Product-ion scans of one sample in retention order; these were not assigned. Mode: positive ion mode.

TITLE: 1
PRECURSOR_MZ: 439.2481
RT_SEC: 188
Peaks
> 70.0140,10
> 72.0303,15
> 86.0494,15
> 116.0305,100
> 117.0340,7
> 183.0837,7
> 197.1014,43
> 211.1207,6
> 225.0988,7
> 229.1317,6
END

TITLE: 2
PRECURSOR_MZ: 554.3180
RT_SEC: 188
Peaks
> 70.0138,4
> 126.0173,3
> 195.0863,4
> 200.1134,4
> 201.0977,9
> 229.0964,4
> 229.1318,70
> 230.1349,8
> 326.1937,100
> 327.1969,20
END

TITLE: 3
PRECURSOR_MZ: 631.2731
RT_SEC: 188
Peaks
> 147.0422,9
> 183.0628,6
> 184.0474,25
> 229.0744,100
> 230.0777,14
> 241.0592,9
> 258.0886,22
> 276.1016,10
> 283.1260,6
> 485.1982,8
END

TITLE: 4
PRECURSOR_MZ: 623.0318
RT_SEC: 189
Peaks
> 331.9397,7
> 393.9620,13
> 413.9672,10
> 415.9658,10
> 455.9797,11
> 475.9890,16
> 477.9841,22
> 540.0037,70
> 558.0151,23
> 623.0320,100
END

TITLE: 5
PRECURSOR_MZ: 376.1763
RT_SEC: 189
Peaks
> 86.0496,11
> 116.0296,29
> 120.0415,100
> 121.0428,15
> 130.0296,10
> 166.0554,19
> 183.0836,41
> 231.0920,9
> 281.0577,9
> 292.0904,11
END

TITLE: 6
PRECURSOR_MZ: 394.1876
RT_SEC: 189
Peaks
> 86.0499,31
> 116.0310,8
> 120.0408,100
> 121.0449,16
> 148.9898,21
> 149.9926,9
> 155.0842,13
> 166.0553,29
> 183.0843,32
> 201.0962,48
END

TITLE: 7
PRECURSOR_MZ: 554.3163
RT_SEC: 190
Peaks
> 70.0137,5
> 126.0165,3
> 195.0847,3
> 200.1127,3
> 201.0972,10
> 229.0963,3
> 229.1317,80
> 230.1353,11
> 326.1936,100
> 327.1967,17
END

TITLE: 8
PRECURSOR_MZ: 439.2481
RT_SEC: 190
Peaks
> 70.0130,10
> 72.0307,14
> 86.0490,34
> 116.0301,100
> 120.0412,11
> 183.0839,21
> 183.1192,26
> 197.1028,26
> 211.1195,13
> 229.1344,13
END

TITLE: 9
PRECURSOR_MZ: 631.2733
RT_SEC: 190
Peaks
> 147.0424,8
> 184.0473,21
> 211.1185,10
> 229.0743,100
> 230.0780,12
> 241.0610,12
> 258.0896,20
> 263.1303,7
> 276.1018,8
> 283.1267,7
END

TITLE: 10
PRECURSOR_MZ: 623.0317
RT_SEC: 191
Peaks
> 393.9611,12
> 413.9683,9
> 415.9629,10
> 455.9803,11
> 475.9890,15
> 477.9848,26
> 540.0038,68
> 541.0034,9
> 558.0139,24
> 623.0319,100
END

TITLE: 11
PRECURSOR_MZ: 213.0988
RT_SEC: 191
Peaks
> 97.0305,12
> 104.9911,11
> 111.0135,19
> 112.0222,26
> 113.0307,25
> 125.0324,17
> 132.9237,21
> 150.9355,30
> 167.0865,100
> 168.0887,7
END

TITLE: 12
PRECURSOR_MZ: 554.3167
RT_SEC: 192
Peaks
> 70.0138,7
> 86.0491,3
> 126.0162,5
> 195.0858,4
> 201.0974,12
> 229.0972,4
> 229.1316,86
> 230.1348,11
> 326.1939,100
> 327.1965,18
END

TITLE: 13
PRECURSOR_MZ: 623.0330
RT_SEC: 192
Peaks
> 393.9607,13
> 413.9682,10
> 415.9660,10
> 455.9816,15
> 475.9876,19
> 477.9840,30
> 540.0032,78
> 541.0073,9
> 558.0137,25
> 623.0325,100
END

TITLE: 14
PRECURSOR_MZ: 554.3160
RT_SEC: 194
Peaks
> 70.0139,8
> 126.0166,4
> 195.0865,3
> 200.1124,6
> 201.0975,12
> 229.0950,4
> 229.1316,76
> 230.1367,10
> 326.1939,100
> 327.1972,17
END

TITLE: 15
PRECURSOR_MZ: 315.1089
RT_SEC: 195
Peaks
> 98.9329,8
> 104.9916,34
> 116.9463,6
> 134.9604,8
> 149.0257,100
> 150.0300,10
> 159.0607,9
> 170.0272,5
> 194.9738,16
> 212.9857,6
END

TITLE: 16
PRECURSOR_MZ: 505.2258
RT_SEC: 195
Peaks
> 130.0278,10
> 159.0587,4
> 183.0629,15
> 184.0474,57
> 185.0513,7
> 188.0426,9
> 199.0806,4
> 229.0743,100
> 230.0783,14
> 257.0719,5
END

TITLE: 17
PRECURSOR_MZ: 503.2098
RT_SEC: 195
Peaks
> 130.0284,12
> 159.0594,5
> 183.0626,19
> 184.0474,54
> 185.0513,9
> 188.0428,12
> 199.0813,4
> 229.0747,100
> 230.0776,15
> 257.0727,4
END

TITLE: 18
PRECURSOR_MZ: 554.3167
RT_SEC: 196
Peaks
> 70.0144,6
> 195.0860,4
> 200.1155,5
> 201.0983,9
> 229.0981,3
> 229.1319,79
> 230.1350,14
> 326.1933,100
> 327.1957,22
> 337.0932,3
END

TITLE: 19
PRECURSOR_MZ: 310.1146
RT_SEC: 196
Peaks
> 129.9910,16
> 164.0849,17
> 166.0309,24
> 212.0575,32
> 224.0583,73
> 264.1518,42
> 277.0773,18
> 292.1030,100
> 293.1055,17
> 310.1141,19
END

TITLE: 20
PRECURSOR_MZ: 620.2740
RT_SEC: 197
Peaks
> 217.1100,39
> 245.1075,29
> 360.1820,18
> 393.9605,19
> 413.9684,14
> 455.9813,17
> 475.9867,19
> 477.9832,34
> 540.0045,100
> 558.0150,32
END

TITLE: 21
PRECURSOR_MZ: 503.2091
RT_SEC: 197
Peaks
> 120.0414,9
> 130.0286,13
> 156.0488,5
> 183.0637,19
> 184.0469,54
> 185.0511,8
> 188.0419,9
> 229.0743,100
> 230.0773,15
> 257.0741,4
END

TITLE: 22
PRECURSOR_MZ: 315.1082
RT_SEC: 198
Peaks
> 98.9316,6
> 104.9910,57
> 105.9964,6
> 110.0294,6
> 116.9456,6
> 120.0414,16
> 134.9595,8
> 149.0263,100
> 150.0299,19
> 194.9708,20
END

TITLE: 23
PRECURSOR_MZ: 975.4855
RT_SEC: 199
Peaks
> 211.1188,13
> 275.1314,13
> 326.1952,17
> 509.1942,30
> 600.3499,30
> 622.2827,33
> 650.2800,76
> 651.2831,26
> 860.4210,27
> 975.4880,100
END

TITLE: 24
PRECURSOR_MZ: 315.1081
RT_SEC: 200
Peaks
> 98.9316,9
> 104.9904,55
> 105.9967,5
> 120.0413,7
> 134.9615,7
> 149.0253,100
> 150.0297,11
> 152.9734,8
> 194.9735,5
> 212.9865,7
END

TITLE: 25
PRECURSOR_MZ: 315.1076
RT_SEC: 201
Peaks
> 98.9309,10
> 104.9917,42
> 116.9467,11
> 120.0418,7
> 130.0288,6
> 149.0257,100
> 150.0302,9
> 176.9612,7
> 212.9844,12
> 253.0764,8
END

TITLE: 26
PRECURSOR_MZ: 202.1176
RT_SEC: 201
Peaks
> 71.9025,5
> 86.0501,18
> 98.9311,100
> 116.9462,93
> 134.9604,81
> 138.9528,6
> 146.0212,5
> 152.9732,32
> 157.9823,5
> 160.9719,9
END

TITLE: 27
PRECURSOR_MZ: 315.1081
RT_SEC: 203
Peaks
> 98.9312,14
> 104.9913,43
> 116.9455,14
> 149.0261,100
> 150.0301,13
> 152.9726,7
> 176.9613,6
> 188.0435,6
> 194.9724,11
> 212.9850,13
END

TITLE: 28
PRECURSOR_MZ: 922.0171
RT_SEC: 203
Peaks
> 213.0956,4
> 217.1074,3
> 297.1282,3
> 344.1682,27
> 345.1723,4
> 457.2365,4
> 546.2054,3
> 588.3029,10
> 589.3048,4
> 922.0145,100
END

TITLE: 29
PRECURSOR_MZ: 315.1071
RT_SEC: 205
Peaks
> 98.9315,11
> 104.9907,42
> 105.9934,5
> 107.0445,4
> 116.9450,5
> 134.9587,5
> 149.0262,100
> 150.0283,13
> 194.9694,8
> 212.9847,4
END

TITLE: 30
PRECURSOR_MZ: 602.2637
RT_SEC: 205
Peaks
> 70.0141,14
> 116.0305,20
> 167.0509,13
> 217.1096,100
> 218.1127,16
> 245.1073,44
> 263.1189,14
> 340.1196,39
> 360.1802,22
> 459.2022,9
END

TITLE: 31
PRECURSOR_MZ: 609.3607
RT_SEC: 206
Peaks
> 120.0417,15
> 183.1200,32
> 191.0907,24
> 219.0878,22
> 266.0949,50
> 351.1920,100
> 352.1942,32
> 379.1884,27
> 450.2646,14
> 478.2617,28
END

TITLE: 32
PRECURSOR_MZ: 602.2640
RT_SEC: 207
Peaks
> 70.0142,16
> 116.0308,22
> 167.0505,16
> 217.1091,100
> 218.1127,13
> 245.1073,40
> 263.1201,14
> 340.1200,31
> 360.1796,17
> 459.2014,8
END

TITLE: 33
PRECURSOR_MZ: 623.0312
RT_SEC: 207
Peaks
> 393.9634,12
> 415.9643,10
> 455.9799,14
> 475.9895,15
> 477.9828,34
> 527.1925,11
> 540.0034,75
> 541.0082,9
> 558.0145,28
> 623.0325,100
END

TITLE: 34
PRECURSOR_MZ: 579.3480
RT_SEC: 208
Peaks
> 72.0291,6
> 86.0491,12
> 157.0651,6
> 226.1311,21
> 229.1323,60
> 230.1328,12
> 254.1328,13
> 326.1949,100
> 327.1958,23
> 337.0972,7
END

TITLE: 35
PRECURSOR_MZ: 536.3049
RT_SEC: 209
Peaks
> 70.0142,14
> 86.0489,7
> 126.0171,6
> 183.0847,9
> 195.0835,6
> 214.1165,4
> 229.1320,100
> 230.1324,6
> 326.1942,74
> 327.1958,21
END

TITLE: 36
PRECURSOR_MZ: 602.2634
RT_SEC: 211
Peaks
> 70.0145,16
> 116.0305,22
> 217.1102,100
> 218.1122,12
> 245.1085,62
> 257.0754,12
> 263.1202,35
> 340.1195,49
> 360.1798,32
> 459.2019,14
END

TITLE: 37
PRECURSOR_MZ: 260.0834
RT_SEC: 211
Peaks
> 98.9315,82
> 116.9466,62
> 134.9604,37
> 146.0230,14
> 152.9731,46
> 173.0401,100
> 197.0443,18
> 201.0379,34
> 214.0726,58
> 242.0704,50
END

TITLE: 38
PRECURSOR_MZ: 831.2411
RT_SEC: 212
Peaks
> 107.9283,1
> 229.1325,1
> 270.1364,1
> 414.2140,1
> 601.0880,1
> 644.0115,1
> 785.2497,1
> 787.2569,1
> 831.2410,100
END

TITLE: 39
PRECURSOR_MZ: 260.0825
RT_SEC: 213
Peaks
> 98.9320,100
> 116.9458,79
> 134.9598,75
> 152.9741,20
> 173.0399,44
> 176.9762,17
> 194.9925,17
> 214.0730,48
> 227.0477,16
> 242.0715,37
END

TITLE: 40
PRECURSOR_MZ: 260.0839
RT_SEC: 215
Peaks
> 91.0082,9
> 98.9316,100
> 110.0308,10
> 116.9453,38
> 134.9597,58
> 152.9731,29
> 159.0084,8
> 173.0418,18
> 176.9764,8
> 194.9915,11
END

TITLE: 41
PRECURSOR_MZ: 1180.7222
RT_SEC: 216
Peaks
> 129.0659,8
> 478.2952,16
> 678.4227,10
> 834.5090,18
> 835.5240,17
> 905.5529,27
> 906.5566,10
> 1052.6224,18
> 1053.6310,14
> 1180.7152,100
END

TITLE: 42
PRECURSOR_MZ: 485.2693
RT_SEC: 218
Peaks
> 84.0336,5
> 120.0396,7
> 173.0445,7
> 188.0462,5
> 225.0942,5
> 301.1390,12
> 311.1800,5
> 372.1804,100
> 373.1817,19
> 485.2680,82
END

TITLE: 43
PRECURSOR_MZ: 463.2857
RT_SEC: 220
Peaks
> 86.0496,23
> 120.0410,100
> 121.0456,10
> 132.0654,18
> 157.1029,9
> 185.0990,6
> 203.1134,18
> 233.1426,50
> 234.1470,5
> 261.1405,17
END

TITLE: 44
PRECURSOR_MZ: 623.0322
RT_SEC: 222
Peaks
> 393.9602,13
> 413.9700,7
> 415.9631,11
> 455.9804,16
> 475.9868,18
> 477.9836,32
> 540.0024,75
> 541.0057,9
> 558.0150,24
> 623.0320,100
END

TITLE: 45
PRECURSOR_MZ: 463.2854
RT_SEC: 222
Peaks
> 86.0493,24
> 120.0413,100
> 121.0458,15
> 132.0654,24
> 157.1046,10
> 185.1000,14
> 203.1124,18
> 233.1418,72
> 234.1405,6
> 261.1435,30
END

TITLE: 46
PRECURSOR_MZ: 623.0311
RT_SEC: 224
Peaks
> 331.9403,8
> 393.9617,18
> 413.9669,11
> 455.9794,14
> 475.9883,19
> 477.9846,28
> 540.0029,71
> 541.0039,9
> 558.0153,29
> 623.0327,100
END

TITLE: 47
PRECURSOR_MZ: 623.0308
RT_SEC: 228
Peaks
> 393.9589,9
> 413.9662,10
> 415.9642,8
> 455.9802,13
> 475.9881,14
> 477.9841,27
> 540.0033,68
> 541.0078,8
> 558.0141,24
> 623.0326,100
END

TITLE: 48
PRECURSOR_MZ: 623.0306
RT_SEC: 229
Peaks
> 331.9408,8
> 393.9612,12
> 415.9649,10
> 455.9800,10
> 475.9885,14
> 477.9840,30
> 540.0036,74
> 541.0067,12
> 558.0143,28
> 623.0334,100
END

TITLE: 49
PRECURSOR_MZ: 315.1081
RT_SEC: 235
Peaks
> 98.9308,11
> 104.9898,37
> 116.9461,10
> 134.9580,8
> 149.0257,100
> 150.0297,22
> 194.9703,9
> 227.0921,7
> 255.0911,6
> 274.9598,6
END

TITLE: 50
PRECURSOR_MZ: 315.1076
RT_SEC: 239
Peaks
> 98.9327,14
> 104.9910,50
> 116.9456,11
> 134.9605,5
> 149.0255,100
> 150.0272,9
> 162.0193,5
> 176.9571,4
> 194.9744,13
> 212.9872,15
END

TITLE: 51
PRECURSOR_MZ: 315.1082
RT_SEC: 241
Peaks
> 80.8979,4
> 98.9320,10
> 104.9906,16
> 105.9933,7
> 116.9464,12
> 135.0416,5
> 149.0254,100
> 150.0292,8
> 194.9723,9
> 292.9659,6
END

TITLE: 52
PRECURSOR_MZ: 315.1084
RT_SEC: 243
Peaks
> 98.9319,10
> 104.9919,36
> 116.9475,8
> 149.0256,100
> 150.0303,10
> 152.9755,5
> 163.0811,5
> 176.9613,6
> 212.9848,6
> 292.9661,5
END

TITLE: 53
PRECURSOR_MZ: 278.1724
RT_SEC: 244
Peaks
> 91.0088,43
> 105.0275,69
> 117.0295,74
> 155.0524,45
> 179.0556,43
> 191.0577,100
> 205.0751,57
> 218.0850,65
> 233.1104,85
> 278.1729,54
END

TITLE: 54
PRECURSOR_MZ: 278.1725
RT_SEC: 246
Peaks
> 91.0087,48
> 105.0275,61
> 117.0299,67
> 155.0527,45
> 179.0557,41
> 191.0580,100
> 205.0744,59
> 218.0851,77
> 233.1100,79
> 278.1730,36
END

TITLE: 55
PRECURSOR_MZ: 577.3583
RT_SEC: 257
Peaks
> 86.0495,17
> 120.0413,87
> 157.1008,16
> 185.1001,15
> 203.1125,15
> 234.1265,100
> 235.1303,17
> 262.1242,92
> 263.1280,15
> 375.2180,19
END

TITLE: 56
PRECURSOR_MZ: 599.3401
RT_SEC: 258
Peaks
> 263.1262,3
> 369.2030,3
> 414.1920,4
> 415.2116,8
> 416.2140,3
> 440.2474,4
> 486.2525,48
> 487.2578,9
> 527.2834,3
> 599.3414,100
END

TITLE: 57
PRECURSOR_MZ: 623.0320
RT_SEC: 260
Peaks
> 331.9409,7
> 393.9611,10
> 413.9682,9
> 455.9804,11
> 475.9895,14
> 477.9827,25
> 540.0035,64
> 541.0075,7
> 558.0160,22
> 623.0322,100
END

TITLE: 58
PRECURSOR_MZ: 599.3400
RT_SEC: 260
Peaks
> 120.0414,5
> 302.1208,5
> 415.2068,16
> 416.2251,6
> 440.2398,5
> 486.2519,58
> 487.2557,23
> 527.2810,5
> 581.3237,7
> 599.3428,100
END

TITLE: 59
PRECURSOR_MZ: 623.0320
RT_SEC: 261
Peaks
> 393.9595,15
> 413.9654,11
> 415.9646,10
> 455.9818,16
> 475.9875,19
> 477.9856,28
> 540.0036,73
> 541.0049,7
> 558.0151,26
> 623.0323,100
END

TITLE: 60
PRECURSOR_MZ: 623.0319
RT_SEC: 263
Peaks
> 331.9372,9
> 393.9614,16
> 413.9705,8
> 415.9641,10
> 455.9832,17
> 475.9905,20
> 477.9826,30
> 540.0031,77
> 558.0153,26
> 623.0326,100
END

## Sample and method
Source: Photobacterium galatheae
Instrument: impact HD
This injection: extract: water; strain: DSM 100496; medium: DSMZ medium 535; setting: growth temperature 30 C
Project: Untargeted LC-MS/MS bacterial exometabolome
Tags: Natural products
MassIVE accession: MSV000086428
